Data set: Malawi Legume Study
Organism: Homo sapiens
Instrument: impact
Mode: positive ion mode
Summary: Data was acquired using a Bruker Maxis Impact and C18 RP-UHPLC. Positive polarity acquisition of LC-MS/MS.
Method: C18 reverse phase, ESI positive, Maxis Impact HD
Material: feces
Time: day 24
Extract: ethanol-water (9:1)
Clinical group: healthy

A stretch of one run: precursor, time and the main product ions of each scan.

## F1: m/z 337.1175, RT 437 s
190.0169 | 1000
189.0049 | 875
233.1292 | 875
157.0138 | 688
230.1432 | 688
284.0264 | 656
187.0959 | 625
335.2548 | 594

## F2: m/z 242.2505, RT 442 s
242.2469 | 1000
97.1023 | 69
83.0841 | 50
173.1482 | 50
238.9899 | 50
202.8815 | 46
226.1691 | 44
184.8888 | 40
85.1010 | 38
192.0795 | 38
183.1303 | 36
98.0967 | 33
180.0298 | 31
198.1487 | 31

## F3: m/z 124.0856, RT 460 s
124.0874 | 1000
83.0603 | 107
111.0086 | 51
115.9681 | 51

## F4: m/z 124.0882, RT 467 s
124.0868 | 1000
116.9666 | 23
102.9469 | 22
107.0603 | 22
83.0597 | 17

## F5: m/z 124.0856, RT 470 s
124.0853 | 1000
123.0929 | 102
124.0401 | 52
124.0595 | 47

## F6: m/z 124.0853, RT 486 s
124.0865 | 1000
83.0536 | 33
108.0640 | 23

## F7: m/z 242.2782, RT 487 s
242.2812 | 1000
156.1686 | 122
215.8992 | 105
188.1068 | 95
184.8850 | 61
225.8651 | 61
184.8610 | 54

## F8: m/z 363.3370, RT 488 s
363.3391 | 1000
90.9744 | 253
158.9640 | 250
184.8872 | 141
153.1019 | 115
154.1001 | 89
342.1151 | 89
345.2993 | 82
107.9649 | 79
80.0526 | 76
290.8900 | 76
273.1366 | 69
226.9449 | 66
346.3195 | 66
360.9991 | 66
151.0839 | 62
347.2878 | 62
317.1301 | 53

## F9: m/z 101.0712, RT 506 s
101.0704 | 1000
98.0114 | 146

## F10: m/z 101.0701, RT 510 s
101.0691 | 1000
84.0786 | 65

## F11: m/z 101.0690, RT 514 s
101.0707 | 1000
78.9288 | 66
98.0061 | 62
83.0853 | 41

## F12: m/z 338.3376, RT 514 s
198.1877 | 1000
97.1003 | 800
169.9552 | 800
290.9849 | 733
93.0678 | 700
140.0646 | 700

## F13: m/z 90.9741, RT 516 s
78.9975 | 1000
88.0012 | 618

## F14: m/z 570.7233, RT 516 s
570.7192 | 1000
80.9511 | 140
562.1743 | 140
82.9423 | 137
184.8916 | 128
219.2088 | 114
436.7777 | 114
568.5675 | 108
400.7297 | 103
200.9467 | 85
87.9765 | 77
87.0417 | 74
281.3007 | 74
294.2918 | 74
432.8593 | 74
561.4251 | 74
314.2376 | 71
505.9876 | 71
567.6385 | 71
238.9963 | 66
434.8624 | 66
447.6854 | 66

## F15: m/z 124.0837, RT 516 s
124.0865 | 1000
115.9647 | 20
122.1227 | 15
107.0717 | 14
83.0580 | 13

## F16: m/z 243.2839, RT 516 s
243.2864 | 1000
85.0940 | 900
161.0656 | 800
233.8619 | 675
235.9175 | 675
184.8942 | 625
140.1475 | 525
115.9606 | 500
239.8857 | 425

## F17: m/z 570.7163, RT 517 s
570.7198 | 1000
568.5660 | 147
342.7816 | 84
140.0652 | 78
568.4866 | 76
80.9447 | 73
140.9586 | 73
262.1225 | 71
244.1671 | 69
555.8925 | 65
439.0357 | 63
288.1668 | 59
336.9258 | 58
389.2537 | 54
228.9716 | 52
286.9869 | 52
424.7488 | 50
483.9065 | 50
268.9730 | 48
280.9298 | 46
90.9766 | 45
272.9691 | 45

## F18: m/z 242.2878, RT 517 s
242.2858 | 1000
85.1016 | 330
184.8859 | 293
117.9797 | 57
230.9087 | 54

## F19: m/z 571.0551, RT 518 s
571.0535 | 1000
200.9488 | 82
407.7574 | 66
81.0327 | 59
512.8145 | 56
184.8856 | 55
242.8461 | 53
233.1785 | 52
342.7686 | 52
80.9481 | 47
117.0920 | 47
569.3856 | 46
284.2798 | 43
326.7717 | 43
536.9276 | 42
266.3067 | 40
170.0249 | 39
504.0336 | 39
346.7614 | 37
436.7772 | 37
233.0226 | 36
273.1944 | 36

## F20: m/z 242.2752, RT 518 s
85.1002 | 1000
81.0687 | 427
224.1375 | 387
196.1676 | 320
126.0304 | 227
238.8800 | 213

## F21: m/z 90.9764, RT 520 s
88.0017 | 1000
90.9759 | 682

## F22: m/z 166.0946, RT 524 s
124.0864 | 1000
125.0680 | 240
81.0393 | 112
120.0795 | 100
148.0854 | 88
121.0845 | 72
123.0910 | 64

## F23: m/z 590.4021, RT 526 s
590.3957 | 1000
587.5508 | 974
588.5516 | 401
284.8133 | 110
384.7364 | 107
216.9297 | 103
184.8894 | 92
285.8182 | 83
352.8122 | 79
310.3097 | 74
226.9520 | 63
240.1744 | 61
149.9563 | 59
191.2166 | 59
302.8368 | 57
353.8008 | 57
448.7089 | 55
420.8825 | 53
170.0364 | 52
226.8783 | 52
311.3252 | 52
343.1847 | 52

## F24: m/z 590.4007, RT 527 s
587.5505 | 1000
590.4019 | 950
588.5545 | 349
352.8063 | 101
420.7888 | 66
585.8196 | 63
252.8758 | 62
117.0838 | 60
216.9265 | 53
285.8165 | 53
267.1747 | 51
284.8163 | 51
355.1574 | 51
546.6470 | 48
175.1081 | 45
162.9992 | 44
276.9388 | 44
81.0302 | 42
208.9759 | 42
352.8893 | 42
587.6959 | 42
168.0703 | 41

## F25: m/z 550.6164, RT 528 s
216.9270 | 1000
298.3509 | 1000
298.3227 | 614
547.4136 | 614
80.9454 | 591
149.0847 | 591
357.9211 | 591
217.9891 | 568
93.9340 | 545
212.9049 | 523
222.8447 | 523
384.7459 | 477
533.9217 | 477
536.8978 | 477
545.3182 | 477
177.1133 | 455
229.1705 | 455
282.2780 | 455
353.3181 | 455
368.7261 | 455
548.2850 | 455
147.0129 | 432

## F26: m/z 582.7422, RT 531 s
80.9469 | 1000
297.2916 | 970
409.7734 | 834
81.0290 | 818
184.8926 | 667
118.1022 | 591
244.1719 | 591
229.1360 | 561
416.7690 | 561
148.9451 | 545
267.1723 | 515
198.9677 | 485
299.1484 | 455
535.5165 | 455
146.9132 | 439
327.2813 | 439
579.6630 | 439
438.2938 | 424
156.0942 | 409
405.0014 | 409
117.0888 | 394
248.8581 | 394

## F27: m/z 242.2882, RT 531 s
184.8878 | 1000
233.8999 | 878
85.1028 | 854
230.8720 | 659
158.9719 | 463

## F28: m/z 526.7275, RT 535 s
190.9014 | 1000
226.9530 | 284
184.8909 | 186
80.9480 | 139
322.8106 | 119
524.6159 | 116
524.8304 | 113
252.9694 | 107
188.9128 | 104
90.9739 | 96
208.9131 | 96
219.9192 | 87
342.7656 | 87
104.1024 | 84
158.1165 | 81
226.9288 | 81
162.9116 | 78
206.9060 | 78
330.9996 | 78
208.8808 | 75
252.8727 | 75
253.8716 | 72

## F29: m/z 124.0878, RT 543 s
124.0865 | 1000
83.0585 | 11
115.9624 | 11
81.0331 | 5

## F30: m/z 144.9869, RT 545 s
121.9657 | 1000
131.9621 | 115
118.9679 | 31
106.0456 | 20

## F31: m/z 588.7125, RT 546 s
80.9466 | 1000
184.8931 | 861
284.8172 | 835
352.8041 | 658
310.3153 | 519
175.1458 | 456
218.9411 | 443
126.1025 | 392
352.9129 | 392
190.8921 | 380
421.1238 | 380
478.9551 | 367
200.9485 | 342
252.8702 | 342
371.7307 | 342
415.2537 | 329
147.0055 | 316
135.0018 | 304
226.9552 | 304
250.8492 | 304
586.3287 | 304
104.0900 | 291

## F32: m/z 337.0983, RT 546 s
169.0324 | 1000
270.9786 | 694
184.8938 | 571
269.0057 | 530
335.1253 | 449
134.0691 | 429
151.0942 | 347
281.0815 | 347

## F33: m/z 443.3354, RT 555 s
443.3342 | 1000
107.9667 | 94
304.9827 | 76
184.8875 | 72
99.0813 | 70
90.9743 | 58
306.9854 | 52
387.2213 | 49
441.2889 | 49
271.2459 | 47
306.8972 | 45
310.8310 | 43
377.1760 | 43
441.4145 | 43
216.9242 | 40
327.2258 | 40
80.9470 | 38
308.9639 | 38
220.0525 | 36
249.8853 | 36
342.7151 | 36
343.2150 | 36

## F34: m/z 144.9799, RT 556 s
121.9656 | 1000
144.9797 | 295
131.9616 | 129
122.9680 | 62
117.9776 | 30

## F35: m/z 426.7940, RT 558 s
90.9763 | 1000
226.9539 | 209
258.8848 | 179
91.9795 | 126
408.3821 | 96
221.1031 | 93
259.8910 | 93
144.1344 | 80
242.8449 | 80
190.9084 | 71
286.9886 | 69
215.1358 | 63
232.0860 | 63
244.8702 | 63
310.8017 | 63
425.2179 | 63
368.9981 | 60
380.4298 | 60
208.9132 | 58
252.8722 | 58
299.1274 | 58
409.3824 | 58

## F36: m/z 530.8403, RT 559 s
226.9515 | 1000
90.9752 | 155
158.9672 | 97
227.9559 | 69
394.9719 | 60
381.8137 | 52
456.8090 | 47
529.1202 | 47
252.9588 | 43
310.8489 | 43
314.8678 | 43
515.4728 | 43
149.1330 | 41
226.9924 | 41
368.9597 | 40
200.9481 | 38
374.9302 | 38
376.9842 | 38
418.9851 | 38
443.0882 | 38
528.1480 | 38
190.9025 | 37

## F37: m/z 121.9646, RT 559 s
121.9658 | 1000
103.9531 | 143

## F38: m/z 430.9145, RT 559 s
226.9534 | 1000
90.9746 | 143
429.3213 | 138
429.2828 | 130
158.9637 | 127
196.8670 | 95
263.0067 | 93
246.9921 | 82
260.9330 | 82
81.0698 | 71
177.0782 | 71
138.9070 | 69
329.1596 | 69
122.9806 | 66
259.9039 | 66
300.7751 | 61
428.2480 | 61
374.2556 | 58
175.1473 | 56
266.0616 | 56
365.0159 | 56
80.9460 | 53

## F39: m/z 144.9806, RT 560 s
121.9656 | 1000
144.9818 | 226
131.9606 | 125
123.9638 | 59

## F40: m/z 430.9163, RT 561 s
226.9523 | 1000
90.9764 | 315
158.9642 | 309
429.2760 | 159
429.3179 | 110
184.8895 | 85
429.2254 | 83
158.9402 | 74
126.0259 | 72
159.0452 | 63
191.1107 | 60
368.9683 | 56
265.0356 | 51
371.1723 | 51
258.9366 | 49
190.0273 | 47
295.9408 | 47
360.7657 | 47
364.9672 | 47
429.1801 | 47
355.3367 | 45
207.1377 | 43

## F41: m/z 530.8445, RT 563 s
226.9547 | 1000
158.9648 | 264
190.9017 | 229
227.9522 | 126
184.8886 | 117
197.0834 | 114
216.9279 | 100
316.0895 | 100
493.0071 | 100
191.9069 | 97
281.0016 | 94
487.2781 | 91
241.9625 | 88
155.0672 | 85
198.9827 | 82
485.8196 | 82
512.1479 | 82
90.9761 | 76
139.0727 | 76
294.9354 | 73
200.9555 | 70
346.8118 | 70

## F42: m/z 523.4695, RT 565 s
190.9009 | 1000
216.9233 | 887
523.4699 | 758
226.9521 | 663
208.9124 | 573
218.9146 | 410
80.9435 | 270
320.8643 | 230
452.9813 | 230
298.3552 | 219
521.2795 | 208
200.9706 | 180
410.7613 | 180
158.9656 | 174
190.8655 | 174
125.1322 | 169
259.9596 | 169
291.2575 | 163
515.4312 | 163
521.1470 | 163
252.8717 | 157
90.9755 | 152

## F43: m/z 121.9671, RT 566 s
121.9647 | 1000
122.0648 | 125
120.9630 | 55
121.0753 | 55

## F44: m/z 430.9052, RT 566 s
226.9518 | 1000
158.9643 | 461
429.3147 | 223
429.2762 | 205
184.8900 | 126
428.3016 | 114
226.9266 | 105
429.0107 | 90
400.3387 | 87
90.9766 | 81
210.9912 | 75
390.1266 | 75
361.0066 | 69
190.9026 | 66
413.1806 | 66
203.0548 | 63
360.2249 | 63
140.0695 | 60
263.0007 | 60
193.0101 | 54
414.3000 | 51
347.0169 | 48

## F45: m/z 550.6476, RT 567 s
298.3497 | 1000
216.9237 | 303
158.9676 | 281
243.9431 | 227
547.3477 | 185
140.9623 | 164
505.1171 | 164
548.3859 | 151
530.3392 | 143
211.0393 | 122
412.7507 | 122
140.0677 | 109
80.9483 | 105
240.9678 | 101
251.0533 | 101
318.9659 | 101
483.3621 | 101
548.9577 | 101
148.9298 | 92
299.3444 | 92
350.8108 | 92
189.0085 | 88

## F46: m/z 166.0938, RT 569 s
124.0845 | 1000
123.0903 | 394
110.0599 | 323
80.9456 | 283
125.0768 | 273
83.0590 | 242
85.0396 | 212

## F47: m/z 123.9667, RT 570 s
123.9639 | 1000
83.0589 | 441
100.9447 | 113
79.0519 | 95
104.9464 | 95
84.0437 | 91

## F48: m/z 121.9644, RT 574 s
121.9652 | 1000
122.0952 | 129

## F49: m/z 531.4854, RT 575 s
531.4865 | 1000
226.9527 | 467
90.9760 | 144
158.9667 | 59
362.9217 | 27
227.9524 | 26
294.9442 | 23
200.9600 | 23
483.0347 | 21
328.8972 | 18
295.8608 | 18
528.5439 | 17
340.9971 | 17
215.1202 | 16
458.0920 | 15
513.0104 | 15
514.1443 | 15
198.9202 | 15
330.9767 | 15
190.8953 | 14
226.8929 | 14
463.2256 | 14

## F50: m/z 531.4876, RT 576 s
531.4860 | 1000
226.9514 | 709
158.9657 | 239
90.9753 | 138
190.9044 | 47
362.9309 | 36
510.1407 | 32
184.9022 | 28
177.1171 | 26
258.9058 | 26
321.1086 | 25
87.9780 | 24
258.9994 | 23
282.2796 | 22
191.0669 | 20
395.1140 | 20
227.9569 | 19
235.9644 | 19
296.1523 | 19
365.0774 | 19
318.9566 | 19
340.0540 | 19

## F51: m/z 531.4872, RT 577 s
226.9517 | 1000
531.4857 | 866
90.9747 | 383
158.9644 | 171
362.9290 | 93
190.8990 | 64
529.3621 | 57
160.9707 | 42
333.0106 | 35
346.0340 | 34
363.9287 | 34
384.1443 | 34
487.9822 | 34
87.9727 | 33
315.9744 | 33
529.4328 | 33
172.9780 | 30
218.9159 | 30
226.8862 | 30
330.9271 | 30
366.1317 | 29
233.0282 | 27

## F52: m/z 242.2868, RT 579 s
242.2871 | 1000
107.9659 | 157
172.9801 | 78
175.0024 | 54
85.1035 | 40
130.9713 | 38
145.0866 | 35
175.0403 | 35
133.9757 | 30
173.9884 | 30
239.8365 | 29

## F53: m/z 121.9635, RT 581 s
121.9655 | 1000
106.0704 | 58
119.0205 | 58
100.9482 | 37

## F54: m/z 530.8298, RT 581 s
226.9503 | 1000
158.9633 | 323
90.9778 | 313
227.9611 | 86
297.0023 | 84
445.2103 | 78
513.1597 | 74
396.8274 | 64
362.9305 | 62
414.2388 | 60
529.1372 | 58
213.9729 | 56
362.0622 | 56
469.0185 | 56
528.9952 | 56
397.0046 | 54
80.9484 | 52
136.8374 | 52
463.0389 | 50
360.9646 | 48
155.9638 | 46
262.9514 | 46

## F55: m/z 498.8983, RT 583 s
226.9521 | 1000
90.9751 | 199
158.9665 | 116
362.9360 | 112
252.8791 | 108
302.8452 | 91
326.8764 | 79
227.0058 | 73
294.9377 | 61
373.2011 | 59
386.8788 | 59
92.9820 | 57
360.9908 | 55
478.2397 | 53
320.8611 | 51
180.9169 | 47
364.9600 | 47
306.8830 | 45
450.9257 | 45
244.9635 | 43
154.9685 | 39
184.8886 | 37

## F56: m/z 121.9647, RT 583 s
121.9655 | 1000
83.0494 | 89

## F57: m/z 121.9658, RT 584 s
121.9659 | 1000
80.9375 | 51

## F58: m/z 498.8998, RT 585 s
226.9518 | 1000
90.9758 | 375
158.9656 | 172
294.9414 | 134
284.8159 | 96
351.0137 | 91
190.9002 | 83
135.0030 | 80
362.9382 | 78
385.2047 | 78
251.1215 | 70
496.3249 | 70
144.9875 | 64
326.8756 | 64
318.0990 | 62
364.9778 | 62
156.9836 | 59
296.9737 | 59
332.1610 | 59
497.2823 | 59
198.9528 | 56
433.0058 | 56

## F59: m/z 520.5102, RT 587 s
264.2700 | 1000
520.5152 | 849
216.9238 | 735
218.9215 | 262
226.9503 | 176
282.2853 | 171
451.0101 | 160
184.8891 | 151
352.8919 | 151
518.3381 | 124
252.2630 | 116
352.8060 | 110
265.2735 | 107
90.9751 | 105
270.3131 | 102
283.9199 | 96
491.5048 | 91
517.3263 | 88
264.7553 | 85
340.8388 | 85
262.7378 | 83
256.2665 | 80

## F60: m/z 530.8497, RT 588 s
226.9525 | 1000
90.9763 | 317
158.9619 | 220
227.9610 | 104
336.9423 | 69
190.0194 | 65
200.9508 | 57
362.8951 | 53
528.1829 | 53
529.3438 | 53
319.1022 | 46
362.9313 | 46
393.2066 | 46
284.8015 | 45
190.9742 | 43
394.8654 | 42
324.9878 | 41
326.9023 | 41
386.9638 | 41
158.9308 | 39
190.9081 | 39
106.0006 | 38

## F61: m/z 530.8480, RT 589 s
226.9528 | 1000
158.9633 | 388
90.9748 | 188
362.9244 | 92
227.9581 | 87
160.9769 | 58
465.2385 | 58
512.0664 | 57
324.9420 | 55
189.0240 | 52
432.3221 | 52
80.9482 | 50
468.8826 | 45
488.9788 | 45
108.9819 | 43
290.9426 | 43
138.9090 | 42
482.0229 | 42
512.1598 | 42
107.9665 | 40
162.0147 | 40
209.9182 | 40

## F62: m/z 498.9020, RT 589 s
226.9511 | 1000
90.9764 | 419
158.9647 | 207
184.8899 | 164
362.9194 | 148
457.2762 | 99
252.8792 | 75
364.9997 | 65
496.8180 | 64
310.8343 | 49
265.9593 | 43
291.7882 | 43
497.2938 | 43
243.9336 | 41
294.9390 | 41
311.3105 | 40
206.8933 | 38
190.8930 | 37
295.8976 | 37
102.0732 | 35
140.0699 | 35
260.9921 | 35

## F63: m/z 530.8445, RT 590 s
226.9498 | 1000
158.9636 | 437
90.9763 | 236
226.9118 | 65
326.8822 | 64
148.0039 | 61
328.8930 | 61
120.9840 | 59
227.9578 | 59
135.0043 | 53
195.9750 | 53
228.2348 | 53
429.8627 | 53
527.5532 | 53
327.8727 | 48
528.3218 | 48
158.9357 | 46
171.0049 | 46
190.0217 | 45
209.0725 | 45
213.9875 | 43
336.9082 | 43
